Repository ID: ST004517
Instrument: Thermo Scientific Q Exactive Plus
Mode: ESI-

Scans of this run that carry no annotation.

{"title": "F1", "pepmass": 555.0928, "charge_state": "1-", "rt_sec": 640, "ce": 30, "peakList": [[144.8279, 29], [175.2141, 27], [189.1846, 31], [243.0314, 39], [269.9053, 29], [281.0089, 132], [282.0173, 37], [283.0259, 53], [359.0558, 56], [390.0382, 45], [403.0458, 600], [404.0511, 63], [433.0548, 88], [555.0921, 999]]}

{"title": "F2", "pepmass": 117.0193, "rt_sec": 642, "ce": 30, "peakList": [[73.3900, 999]]}

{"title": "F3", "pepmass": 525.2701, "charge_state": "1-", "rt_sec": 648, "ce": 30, "peakList": [[61.9883, 86], [67.8810, 80], [67.8865, 116], [78.0383, 36], [91.0162, 34], [96.9598, 37], [97.9591, 33], [100.9895, 37], [171.9192, 35], [224.0383, 33], [317.2122, 132], [361.7050, 33], [463.0217, 42], [479.2647, 999], [480.2682, 156], [502.9038, 38]]}

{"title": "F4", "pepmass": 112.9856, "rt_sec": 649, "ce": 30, "peakList": [[50.1070, 999], [72.5947, 687], [73.5061, 759], [85.4388, 830]]}

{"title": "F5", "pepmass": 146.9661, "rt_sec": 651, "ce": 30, "peakList": [[61.9884, 999], [87.9253, 42], [102.9487, 114], [123.9466, 26]]}

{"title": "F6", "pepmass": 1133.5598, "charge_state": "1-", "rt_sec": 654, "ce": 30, "peakList": [[85.0281, 34], [87.0074, 7], [89.0230, 20], [89.9398, 10], [95.0123, 16], [99.0072, 46], [101.0229, 30], [113.0228, 45], [119.0348, 10], [125.9430, 9], [125.9532, 65], [126.0647, 12], [139.0035, 10], [157.0139, 9], [423.3263, 23], [453.3382, 7], [469.3321, 12], [471.3476, 70], [472.3490, 6], [513.3594, 8], [553.3526, 10], [585.3793, 80], [586.3810, 7], [603.3891, 18], [629.3696, 38], [747.4271, 8], [809.4555, 150], [810.4610, 19], [1133.5597, 999]]}

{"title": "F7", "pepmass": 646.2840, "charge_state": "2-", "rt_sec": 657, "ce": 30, "peakList": [[89.0243, 339], [99.0086, 127], [101.0242, 657], [107.7235, 65], [113.0242, 527], [114.0271, 60], [119.0346, 301], [125.0243, 256], [131.0350, 90], [143.0353, 102], [157.7220, 56], [161.0457, 209], [179.0561, 772], [221.0667, 225], [249.5268, 57], [305.0884, 104], [321.0843, 192], [323.0983, 206], [339.0959, 124], [435.1137, 81], [471.3489, 77], [484.2289, 177], [497.1147, 673], [616.2771, 74], [646.2812, 561], [710.3365, 64], [772.1445, 65], [969.5063, 999], [970.5117, 404], [1011.5187, 647], [1012.5171, 242]]}

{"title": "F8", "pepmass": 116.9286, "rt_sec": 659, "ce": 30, "peakList": [[55.5641, 999], [60.9835, 999]]}

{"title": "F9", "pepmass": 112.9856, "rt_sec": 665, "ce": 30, "peakList": [[97.7955, 999]]}

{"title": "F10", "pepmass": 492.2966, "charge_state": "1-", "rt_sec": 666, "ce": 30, "peakList": [[61.9883, 917], [84.0090, 999], [119.0501, 50], [407.2831, 67]]}

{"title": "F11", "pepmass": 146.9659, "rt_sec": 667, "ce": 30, "peakList": [[61.9884, 999], [87.9251, 39], [102.9485, 144]]}

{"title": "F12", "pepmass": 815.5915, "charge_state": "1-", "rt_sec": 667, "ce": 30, "peakList": [[407.2801, 999], [408.2837, 138], [815.5928, 20]]}

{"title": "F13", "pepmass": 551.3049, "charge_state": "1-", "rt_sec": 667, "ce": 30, "peakList": [[63.0641, 8], [96.9600, 19], [253.3041, 8], [357.4242, 8], [551.3047, 999]]}

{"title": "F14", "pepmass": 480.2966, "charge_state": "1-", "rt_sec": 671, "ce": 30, "peakList": [[72.9930, 999], [92.9175, 24], [114.8546, 28], [480.2954, 233]]}

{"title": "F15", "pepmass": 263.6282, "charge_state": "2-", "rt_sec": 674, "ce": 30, "peakList": [[50.7959, 15], [50.8414, 12], [63.6859, 15], [74.0247, 482], [76.4370, 15], [96.9599, 137], [97.4366, 62], [97.4433, 32], [176.6908, 13], [179.2170, 15], [219.1390, 20], [221.4753, 15], [222.8303, 17], [263.6280, 999], [388.3202, 15], [402.3214, 15], [453.2318, 269], [454.2349, 57], [493.6501, 15]]}

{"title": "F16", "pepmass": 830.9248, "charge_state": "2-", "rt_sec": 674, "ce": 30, "peakList": [[125.9538, 42], [126.0652, 26], [448.3068, 682], [449.3100, 167], [528.2639, 999], [529.2672, 284], [530.2656, 45], [585.3810, 22], [809.4596, 40], [851.4915, 87], [852.4976, 46], [1133.5608, 687], [1134.5641, 432], [1135.5653, 96]]}

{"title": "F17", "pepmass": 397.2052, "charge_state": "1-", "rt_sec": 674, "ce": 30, "peakList": [[96.9600, 590], [397.2051, 999]]}

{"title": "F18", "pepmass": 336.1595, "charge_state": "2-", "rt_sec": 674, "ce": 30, "peakList": [[50.2332, 17], [57.0347, 18], [75.0086, 172], [80.9799, 17], [85.0293, 110], [87.0086, 27], [95.0132, 15], [96.9600, 261], [99.4358, 14], [112.0167, 38], [112.7553, 16], [113.0240, 51], [140.7417, 17], [145.6978, 19], [176.2772, 15], [190.1355, 16], [221.3789, 16], [336.1594, 999], [463.2888, 26], [479.2814, 43], [497.2950, 111], [498.2974, 43]]}

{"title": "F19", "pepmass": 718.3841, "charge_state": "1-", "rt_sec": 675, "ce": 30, "peakList": [[67.9026, 67], [67.9067, 59], [119.9160, 15], [355.4066, 20], [556.3286, 21], [718.3832, 999]]}

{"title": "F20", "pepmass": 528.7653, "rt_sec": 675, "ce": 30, "peakList": [[74.0247, 617], [96.9600, 237], [386.3066, 34], [448.3066, 999], [449.3100, 270]]}

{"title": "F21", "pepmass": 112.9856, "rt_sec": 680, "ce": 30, "peakList": [[61.0957, 156], [61.9919, 149], [65.7460, 155], [84.0356, 167], [97.4381, 999]]}

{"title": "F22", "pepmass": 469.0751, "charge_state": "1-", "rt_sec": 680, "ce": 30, "peakList": [[96.9596, 34], [121.0293, 999], [122.0331, 37], [181.0662, 74], [225.0558, 124], [313.0716, 493], [313.1080, 25], [314.0746, 30], [357.0617, 124], [379.0444, 84], [401.0875, 890], [401.1410, 21], [402.0914, 83], [469.0742, 118]]}

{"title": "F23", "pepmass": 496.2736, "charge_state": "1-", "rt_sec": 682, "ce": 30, "peakList": [[67.9299, 39], [183.2249, 6], [288.8918, 5], [311.3034, 6], [496.2734, 999]]}

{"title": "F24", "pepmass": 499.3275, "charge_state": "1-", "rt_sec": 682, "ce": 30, "peakList": [[61.4739, 163], [68.1656, 999], [96.7216, 138], [97.4368, 382], [97.4426, 347], [98.8507, 149], [109.4843, 143], [144.5489, 180]]}

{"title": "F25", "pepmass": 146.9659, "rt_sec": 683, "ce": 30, "peakList": [[61.9883, 999], [87.9250, 46], [102.9486, 149], [123.9462, 45]]}

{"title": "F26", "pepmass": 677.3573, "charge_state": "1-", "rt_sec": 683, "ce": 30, "peakList": [[54.9522, 19], [84.9975, 18], [96.9599, 263], [121.0298, 38], [179.0349, 37], [214.1791, 24], [262.2404, 19], [309.2708, 19], [362.6859, 20], [488.1374, 24], [646.5281, 25], [677.3571, 999]]}

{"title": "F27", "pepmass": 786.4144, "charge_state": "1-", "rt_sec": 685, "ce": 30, "peakList": [[58.0125, 114], [67.9047, 999], [74.0246, 171], [98.0853, 127], [119.9818, 110], [156.8050, 128], [176.1059, 119], [296.7185, 145], [524.5111, 153], [786.4093, 588]]}

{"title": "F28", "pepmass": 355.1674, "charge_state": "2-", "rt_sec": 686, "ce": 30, "peakList": [[59.0137, 90], [59.0776, 22], [59.4789, 21], [59.4815, 58], [59.5928, 29], [68.0462, 142], [71.0137, 79], [75.0086, 77], [85.0295, 221], [87.0085, 26], [95.0136, 61], [96.9599, 30], [97.4375, 46], [99.0088, 103], [103.0037, 36], [113.0242, 493], [114.0280, 26], [115.0034, 30], [117.0193, 43], [129.0190, 45], [152.9623, 21], [175.0241, 107], [267.1509, 836], [267.6533, 238], [355.1671, 405], [422.2502, 55], [535.2272, 40], [535.3099, 999], [536.3128, 301], [537.3177, 46]]}

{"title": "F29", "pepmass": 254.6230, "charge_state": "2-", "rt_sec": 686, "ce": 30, "peakList": [[74.0247, 961], [96.9600, 532], [141.9594, 20], [254.6229, 999], [393.2105, 23], [435.2210, 413], [436.2236, 113]]}

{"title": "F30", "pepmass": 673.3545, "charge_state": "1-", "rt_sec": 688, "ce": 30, "peakList": [[61.9883, 351], [74.0247, 213], [96.9599, 30], [610.3590, 999], [611.3616, 166]]}
